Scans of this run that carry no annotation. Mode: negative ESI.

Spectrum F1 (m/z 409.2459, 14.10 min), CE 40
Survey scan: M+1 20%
59.0140 Th, 1000
65.9087 Th, 170
88.9910 Th, 147
96.9603 Th, 233
182.9971 Th, 423
299.0732 Th, 148
350.3000 Th, 169

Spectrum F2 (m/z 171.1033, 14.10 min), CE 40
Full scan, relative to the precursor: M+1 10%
156.9431 Th, 93
171.1031 Th, 1000

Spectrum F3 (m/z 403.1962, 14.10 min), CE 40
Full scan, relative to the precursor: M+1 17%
54.0639 Th, 121
76.9703 Th, 358
78.0204 Th, 124
82.8755 Th, 129
159.0459 Th, 175
175.8896 Th, 129
302.2707 Th, 284
302.3120 Th, 379
303.1827 Th, 428
321.1930 Th, 1000
403.1996 Th, 211

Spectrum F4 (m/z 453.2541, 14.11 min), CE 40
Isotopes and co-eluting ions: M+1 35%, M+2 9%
59.0140 Th, 1000
80.9699 Th, 171
149.1314 Th, 228
171.9230 Th, 167
172.7904 Th, 151
208.7569 Th, 204
227.0251 Th, 240
293.2356 Th, 165
302.2878 Th, 459
331.7048 Th, 191
393.2309 Th, 221
453.2577 Th, 285

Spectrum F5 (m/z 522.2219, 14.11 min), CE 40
116.9299 Th, 430
203.8990 Th, 449
207.2664 Th, 451
227.9372 Th, 433
302.3042 Th, 1000
353.1364 Th, 446
396.0177 Th, 488
406.9456 Th, 433
479.1537 Th, 585
504.2114 Th, 909

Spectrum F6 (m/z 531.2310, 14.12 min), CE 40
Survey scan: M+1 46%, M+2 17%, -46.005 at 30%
119.1124 Th, 236
172.2043 Th, 203
172.9524 Th, 208
302.2926 Th, 1000
502.0884 Th, 226

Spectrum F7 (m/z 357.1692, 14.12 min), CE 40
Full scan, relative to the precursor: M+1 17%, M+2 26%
52.9182 Th, 335
53.9586 Th, 304
59.9158 Th, 381
246.1150 Th, 405
278.9429 Th, 344
302.2950 Th, 1000
351.7036 Th, 358

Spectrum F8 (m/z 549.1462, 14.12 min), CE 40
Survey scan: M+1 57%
56.9684 Th, 170
142.9254 Th, 1000
268.1577 Th, 206
303.1807 Th, 240
305.1604 Th, 222
520.0861 Th, 233
549.1395 Th, 459

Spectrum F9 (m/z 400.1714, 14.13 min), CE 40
72.9384 Th, 13
80.9887 Th, 14
98.9561 Th, 26
154.9479 Th, 1000
154.9798 Th, 17
155.9474 Th, 501
172.9587 Th, 78
173.9576 Th, 37
183.0123 Th, 28
201.8217 Th, 14
302.2738 Th, 15
364.1522 Th, 23
382.1603 Th, 44
384.1414 Th, 26
400.1701 Th, 157

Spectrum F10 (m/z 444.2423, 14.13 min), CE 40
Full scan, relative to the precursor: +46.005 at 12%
96.9601 Th, 67
98.9563 Th, 141
98.9640 Th, 48
180.8885 Th, 50
302.2867 Th, 165
354.1173 Th, 55
363.9015 Th, 51
444.2489 Th, 1000

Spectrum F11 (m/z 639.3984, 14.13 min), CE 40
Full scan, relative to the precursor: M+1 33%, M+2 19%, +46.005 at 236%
60.0769 Th, 185
205.0243 Th, 188
235.2496 Th, 181
302.2836 Th, 589
302.3175 Th, 209
363.1490 Th, 531
395.1751 Th, 1000
437.1715 Th, 206
639.3934 Th, 562

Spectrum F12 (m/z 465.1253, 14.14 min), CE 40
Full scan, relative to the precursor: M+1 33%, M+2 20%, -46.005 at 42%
59.0140 Th, 114
116.9290 Th, 911
209.2547 Th, 103
233.9113 Th, 125
234.9196 Th, 106
236.8617 Th, 101
251.9228 Th, 218
302.3028 Th, 177
327.8035 Th, 105
421.1205 Th, 593
421.1733 Th, 99
446.2820 Th, 115
465.1257 Th, 1000

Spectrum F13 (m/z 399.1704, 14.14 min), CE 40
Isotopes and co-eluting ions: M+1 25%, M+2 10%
154.9178 Th, 12
154.9478 Th, 1000
154.9854 Th, 13
172.9581 Th, 80
363.1507 Th, 13
365.1310 Th, 12
381.1595 Th, 37
383.1391 Th, 15
399.1717 Th, 103

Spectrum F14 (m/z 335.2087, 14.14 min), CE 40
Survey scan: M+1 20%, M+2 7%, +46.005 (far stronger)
53.0070 Th, 28
60.9752 Th, 75
90.9861 Th, 86
91.9864 Th, 32
108.9967 Th, 248
109.9962 Th, 49
134.9941 Th, 63
135.9947 Th, 40
142.9263 Th, 43
165.0053 Th, 68
166.0052 Th, 57
209.0282 Th, 39
288.1519 Th, 114
299.0874 Th, 37
302.2727 Th, 68
302.3108 Th, 51
303.1804 Th, 40
304.1840 Th, 1000
320.1771 Th, 46
322.1951 Th, 75

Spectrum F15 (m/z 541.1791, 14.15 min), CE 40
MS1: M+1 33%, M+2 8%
62.0902 Th, 55
82.8811 Th, 56
113.8468 Th, 64
115.9209 Th, 620
116.9289 Th, 1000
180.8911 Th, 815
302.2879 Th, 255
461.2211 Th, 62

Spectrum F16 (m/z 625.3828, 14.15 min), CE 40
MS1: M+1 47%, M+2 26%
210.9560 Th, 69
302.2964 Th, 71
363.1503 Th, 286
365.1291 Th, 53
381.1602 Th, 1000
625.3837 Th, 190

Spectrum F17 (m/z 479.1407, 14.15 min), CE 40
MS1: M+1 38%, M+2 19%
67.9789 Th, 220
91.1036 Th, 243
116.9287 Th, 813
142.0219 Th, 235
222.2053 Th, 244
234.9879 Th, 303
302.2952 Th, 562
435.1358 Th, 417
479.1378 Th, 1000

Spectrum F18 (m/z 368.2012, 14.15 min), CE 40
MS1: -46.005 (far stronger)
140.7101 Th, 813
201.2230 Th, 891
313.2502 Th, 1000

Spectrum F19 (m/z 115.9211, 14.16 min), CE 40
99.9261 Th, 399
100.9262 Th, 14
115.9210 Th, 1000

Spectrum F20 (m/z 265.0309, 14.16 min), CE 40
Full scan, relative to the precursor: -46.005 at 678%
59.0139 Th, 63
96.9606 Th, 142
131.0146 Th, 231
133.0094 Th, 1000
221.0245 Th, 242
235.7303 Th, 65
265.0325 Th, 329

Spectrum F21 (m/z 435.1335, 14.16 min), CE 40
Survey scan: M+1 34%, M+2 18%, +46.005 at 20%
99.9260 Th, 138
164.9274 Th, 120
171.8734 Th, 136
200.0935 Th, 132
237.8701 Th, 215
265.9369 Th, 250
302.2764 Th, 230
302.3078 Th, 166
386.0015 Th, 148
405.1229 Th, 165
435.1331 Th, 1000

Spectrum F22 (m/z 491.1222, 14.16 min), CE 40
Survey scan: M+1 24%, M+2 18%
213.8289 Th, 211
277.9197 Th, 245
302.2718 Th, 249
302.3051 Th, 426
321.9245 Th, 345
467.5646 Th, 215
491.1225 Th, 1000

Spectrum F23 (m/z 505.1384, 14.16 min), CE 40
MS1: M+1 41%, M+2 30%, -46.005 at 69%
100.0165 Th, 310
150.0362 Th, 306
302.2990 Th, 387
335.9415 Th, 479
494.1103 Th, 379
505.1338 Th, 1000

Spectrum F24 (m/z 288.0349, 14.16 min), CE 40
93.9880 Th, 129
197.8673 Th, 156
219.2258 Th, 160
233.2704 Th, 150
251.2323 Th, 166
288.0347 Th, 1000

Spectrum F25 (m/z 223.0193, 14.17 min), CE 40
55.9999 Th, 731
59.9591 Th, 656
74.9911 Th, 978
89.0025 Th, 1000
194.8863 Th, 951

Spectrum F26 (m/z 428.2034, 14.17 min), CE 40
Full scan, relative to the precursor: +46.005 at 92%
154.9480 Th, 300
168.9628 Th, 412
182.9792 Th, 1000
183.9794 Th, 496

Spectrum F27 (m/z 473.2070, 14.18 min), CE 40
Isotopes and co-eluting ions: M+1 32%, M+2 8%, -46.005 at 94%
117.9001 Th, 470
134.0149 Th, 548
168.9634 Th, 798
208.9791 Th, 479
290.1004 Th, 498
302.2720 Th, 962
302.3088 Th, 1000
423.1120 Th, 766

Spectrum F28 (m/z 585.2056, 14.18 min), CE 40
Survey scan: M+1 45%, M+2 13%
115.9213 Th, 484
116.9286 Th, 1000
139.9197 Th, 102
153.9855 Th, 97
180.8907 Th, 705
302.3077 Th, 365
352.3143 Th, 110

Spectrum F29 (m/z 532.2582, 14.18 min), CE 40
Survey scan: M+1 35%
58.9726 Th, 873
80.9741 Th, 797
90.6000 Th, 825
98.8222 Th, 811
108.2330 Th, 659
200.7239 Th, 788
453.5616 Th, 1000

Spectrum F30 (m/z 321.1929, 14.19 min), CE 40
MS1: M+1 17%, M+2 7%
74.9910 Th, 43
75.9624 Th, 6
76.9703 Th, 462
93.0016 Th, 18
94.9809 Th, 84
134.9943 Th, 41
136.9735 Th, 27
149.0098 Th, 19
150.9893 Th, 91
152.9688 Th, 39
153.9405 Th, 6
161.0099 Th, 11
211.1533 Th, 5
285.1731 Th, 5
287.1513 Th, 68
303.1822 Th, 441
303.2640 Th, 6
304.1840 Th, 20
305.1617 Th, 67
321.1927 Th, 1000

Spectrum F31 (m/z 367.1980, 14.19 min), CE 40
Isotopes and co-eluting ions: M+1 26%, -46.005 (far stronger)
96.9606 Th, 1000
108.0610 Th, 508
121.9955 Th, 514
300.1152 Th, 599
302.2788 Th, 564
305.2848 Th, 672

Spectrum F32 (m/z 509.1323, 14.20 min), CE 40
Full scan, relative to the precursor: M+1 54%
71.6393 Th, 143
80.3237 Th, 122
80.6719 Th, 117
101.1501 Th, 141
116.9290 Th, 1000
130.7337 Th, 124
142.5664 Th, 123
178.3063 Th, 135
290.3177 Th, 156

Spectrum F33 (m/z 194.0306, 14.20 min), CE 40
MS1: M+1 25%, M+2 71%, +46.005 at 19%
59.0138 Th, 600
130.0180 Th, 630
149.9846 Th, 577
176.8968 Th, 1000
179.0805 Th, 547

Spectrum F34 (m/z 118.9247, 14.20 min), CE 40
74.9548 Th, 5
99.9260 Th, 17
101.9243 Th, 21
101.9308 Th, 6
118.9246 Th, 1000

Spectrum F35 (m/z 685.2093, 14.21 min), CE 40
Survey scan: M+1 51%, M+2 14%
78.9593 Th, 1000
96.9699 Th, 42
139.9087 Th, 57
150.9807 Th, 76
152.9963 Th, 111
155.9034 Th, 109
169.9184 Th, 51
171.0070 Th, 53
171.8976 Th, 40
211.9313 Th, 40
227.9225 Th, 36
296.9468 Th, 51
302.2929 Th, 39
314.9566 Th, 126
363.1493 Th, 100
381.1595 Th, 273
538.1497 Th, 64
551.1512 Th, 38
625.0737 Th, 51
625.1876 Th, 672
625.3699 Th, 162

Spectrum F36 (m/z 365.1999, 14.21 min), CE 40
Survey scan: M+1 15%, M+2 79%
120.9774 Th, 1000
138.8436 Th, 85
138.9883 Th, 210
154.9132 Th, 91
282.8385 Th, 86
291.7840 Th, 87
302.2837 Th, 279
362.7396 Th, 95
365.1990 Th, 166

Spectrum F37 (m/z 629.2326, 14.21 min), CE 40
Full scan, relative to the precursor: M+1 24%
66.0514 Th, 220
115.9214 Th, 343
116.9290 Th, 1000
180.8911 Th, 429
250.1415 Th, 297
442.8756 Th, 245
480.8792 Th, 270
489.9956 Th, 269
503.1449 Th, 292
611.2921 Th, 233

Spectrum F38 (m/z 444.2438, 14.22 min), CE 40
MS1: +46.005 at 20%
74.0395 Th, 62
104.8759 Th, 60
302.2774 Th, 98
302.3114 Th, 96
444.2435 Th, 1000

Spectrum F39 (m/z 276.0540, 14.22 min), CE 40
95.1142 Th, 140
130.0176 Th, 842
131.0140 Th, 1000
142.9259 Th, 156
144.0337 Th, 484
145.0299 Th, 372
181.9028 Th, 129
188.8518 Th, 126
232.0476 Th, 301
261.8607 Th, 150
276.0554 Th, 505

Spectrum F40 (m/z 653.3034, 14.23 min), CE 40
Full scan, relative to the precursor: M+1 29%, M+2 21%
56.9362 Th, 99
78.9593 Th, 1000
83.9802 Th, 116
140.1096 Th, 125
338.9741 Th, 122
349.3633 Th, 109
483.2259 Th, 125
653.3055 Th, 588

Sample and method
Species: Mus musculus
MS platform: Thermo Q Exactive HF hybrid Orbitrap
This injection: genotype: Shank3b knockout; material: anterior cingulate cortex; treatment: KO
Project: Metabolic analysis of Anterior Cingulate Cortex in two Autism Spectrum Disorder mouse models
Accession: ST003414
